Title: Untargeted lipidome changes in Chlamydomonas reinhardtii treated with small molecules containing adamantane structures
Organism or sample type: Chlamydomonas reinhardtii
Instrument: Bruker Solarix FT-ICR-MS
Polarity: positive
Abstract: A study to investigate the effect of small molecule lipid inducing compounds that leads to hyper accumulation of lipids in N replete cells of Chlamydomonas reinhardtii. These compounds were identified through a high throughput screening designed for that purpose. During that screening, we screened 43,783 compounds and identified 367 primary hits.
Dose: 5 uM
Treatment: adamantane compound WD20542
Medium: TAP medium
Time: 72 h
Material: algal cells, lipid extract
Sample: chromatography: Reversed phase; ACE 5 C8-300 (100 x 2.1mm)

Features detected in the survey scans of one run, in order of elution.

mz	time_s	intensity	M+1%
734.901	1606	2.4e6	-
734.955	1606	1.9e6	60
735.025	1606	2.0e6	64
731.551	1607	3.1e6	-
734.915	1607	2.2e6	-
245.324	1607	1.9e6	-
766.533	1608	7.0e6	49
1936.268	1608	5.8e6	-
768.625	1608	5.5e6	-
929.543	1608	3.1e6	-
750.596	1608	2.2e6	-
245.516	1608	2.0e6	-
730.556	1608	1.9e6	-
792.669	1608	7.6e6	58
734.191	1608	4.5e6	-
792.417	1608	4.0e6	-
1586.174	1608	2.6e6	-
793.529	1609	7.3e6	-
760.218	1609	3.0e6	-
766.462	1610	5.5e6	54
383.319	1610	3.2e6	48
749.587	1610	4.4e6	-
737.426	1610	4.2e6	-
845.633	1610	3.1e6	-
761.019	1610	2.0e6	-
735.332	1611	7.3e6	-
736.673	1611	4.9e6	-
760.755	1611	4.8e6	-
761.322	1611	3.3e6	132
409.832	1611	3.2e6	-
1585.176	1611	2.8e6	-
760.893	1611	2.6e6	99
767.669	1611	2.1e6	-
819.545	1612	5.8e6	-
734.832	1612	3.8e6	-
734.245	1612	3.4e6	-
761.085	1612	2.2e6	-
1000.690	1613	5.8e6	-
794.594	1614	5.9e6	-
712.614	1614	2.5e6	54
712.639	1614	5.9e6	60
1927.934	1614	4.2e6	-
1585.156	1614	3.1e6	85
1446.188	1614	2.4e6	89
872.506	1615	2.5e6	-
1611.221	1615	2.3e6	106
760.153	1615	2.2e6	-
734.161	1615	2.0e6	-
367.343	1616	4.7e6	-
734.270	1616	4.5e6	-
734.203	1616	3.3e6	-
1001.698	1616	3.3e6	-
1468.401	1616	3.0e6	98
792.661	1616	8.0e6	-
245.186	1616	3.5e6	-
760.229	1616	3.0e6	-
245.528	1616	2.9e6	-
737.625	1616	2.6e6	-
736.231	1616	2.5e6	126
792.345	1616	2.1e6	-
821.651	1617	4.3e6	-
434.359	1617	3.4e6	53
872.543	1617	2.6e6	-
760.878	1617	2.3e6	-
1497.097	1617	1.9e6	-
868.587	1618	6.6e6	66
245.223	1618	3.6e6	-
245.175	1618	2.9e6	-
1587.222	1618	2.3e6	-
868.496	1619	7.6e6	57
183.893	1619	6.5e6	-
735.257	1619	4.8e6	132
881.674	1619	3.6e6	41
777.570	1619	2.8e6	-
245.172	1619	2.2e6	-
735.314	1620	8.2e6	47
760.802	1620	2.9e6	-
820.469	1620	2.4e6	-
722.547	1620	2.3e6	-
760.169	1620	2.1e6	-
1923.799	1620	2.9e6	-
734.968	1620	2.2e6	-
793.448	1621	4.1e6	-
1944.673	1621	2.8e6	-
735.088	1621	2.0e6	-
735.040	1621	2.0e6	-
734.312	1622	5.9e6	-
868.757	1622	5.5e6	-
929.577	1622	5.0e6	-
736.246	1622	2.3e6	-
792.369	1622	2.1e6	54
736.775	1622	2.1e6	-
760.671	1622	5.3e6	-
736.358	1622	5.0e6	-
843.683	1622	4.6e6	-
880.670	1622	4.3e6	-
761.356	1622	3.5e6	85
645.741	1622	2.3e6	-
868.406	1622	1.9e6	64
836.688	1622	1.9e6	-
696.653	1623	2.7e6	44
880.618	1623	2.1e6	65
776.564	1624	5.1e6	-
894.498	1624	5.0e6	-
735.270	1624	4.0e6	-
936.747	1624	3.5e6	68
842.679	1625	7.8e6	-
434.349	1625	2.9e6	62
696.624	1625	2.4e6	63
183.893	1626	6.2e6	-
868.567	1626	5.8e6	61
842.632	1626	4.6e6	59
895.501	1626	3.0e6	-
763.542	1626	2.3e6	-
447.355	1626	2.2e6	59
244.890	1627	8.3e6	-
776.526	1627	3.3e6	-
447.335	1627	2.4e6	-
735.179	1627	2.0e6	-
756.499	1628	5.5e6	47
894.572	1628	4.8e6	62
396.306	1628	3.8e6	49
734.225	1628	3.4e6	-
434.331	1628	2.9e6	56
1944.647	1628	2.9e6	-
154.425	1628	2.4e6	-
1000.611	1628	2.3e6	-
845.604	1628	2.1e6	-
748.638	1628	2.1e6	59
928.504	1629	5.9e6	57
1004.755	1629	3.3e6	-
1004.655	1629	2.7e6	58
409.822	1629	2.5e6	51
777.529	1629	2.1e6	-
966.674	1630	3.7e6	-
966.611	1630	3.0e6	55
722.524	1630	2.3e6	60
154.426	1630	1.9e6	-
793.633	1630	5.5e6	-
722.553	1630	2.3e6	-
734.174	1630	2.2e6	-
396.290	1631	5.1e6	50
871.523	1632	8.4e6	-
734.703	1632	7.5e6	-
735.643	1632	6.5e6	27
898.722	1632	5.1e6	-
409.805	1632	3.2e6	52
1000.710	1632	2.6e6	71
820.534	1632	2.6e6	37
964.766	1632	2.0e6	-
1588.223	1632	1.9e6	-
844.515	1632	1.9e6	-
792.504	1632	7.1e6	51
737.587	1632	5.0e6	-
735.747	1632	2.2e6	-
245.204	1633	3.1e6	-
819.531	1634	4.9e6	-
756.557	1634	2.9e6	54
967.676	1634	2.5e6	-
367.795	1634	6.1e6	26
762.600	1634	4.6e6	-
912.748	1634	2.6e6	-
253.524	1634	1.9e6	-
938.755	1635	4.5e6	-
844.578	1635	4.5e6	-
422.331	1635	2.8e6	53
928.427	1636	2.9e6	58
818.680	1636	2.5e6	-
1646.936	1636	1.9e6	111
845.585	1637	3.5e6	-
1923.774	1637	3.1e6	-
367.809	1638	2.5e6	37
912.687	1638	2.5e6	-
913.752	1638	2.0e6	-
870.520	1638	7.7e6	-
1936.239	1638	5.8e6	-
1932.067	1638	5.3e6	-
1940.432	1638	4.5e6	-
938.695	1638	3.8e6	-
1064.860	1638	3.3e6	83
1038.844	1638	2.5e6	79
818.647	1638	2.0e6	-
290.235	1638	1.9e6	57
896.523	1639	4.1e6	-
740.674	1639	3.5e6	-
740.697	1639	2.8e6	52
368.288	1639	2.2e6	-
435.354	1640	6.1e6	53
1174.841	1640	4.6e6	71
871.466	1640	4.4e6	-
912.771	1640	2.9e6	-
938.619	1640	2.3e6	-
1641.978	1640	2.3e6	-
938.787	1640	5.4e6	71
435.368	1640	3.7e6	52
740.660	1640	3.1e6	-
740.635	1640	2.6e6	48
734.719	1640	2.4e6	-
939.697	1640	2.4e6	-
183.646	1641	5.1e6	-
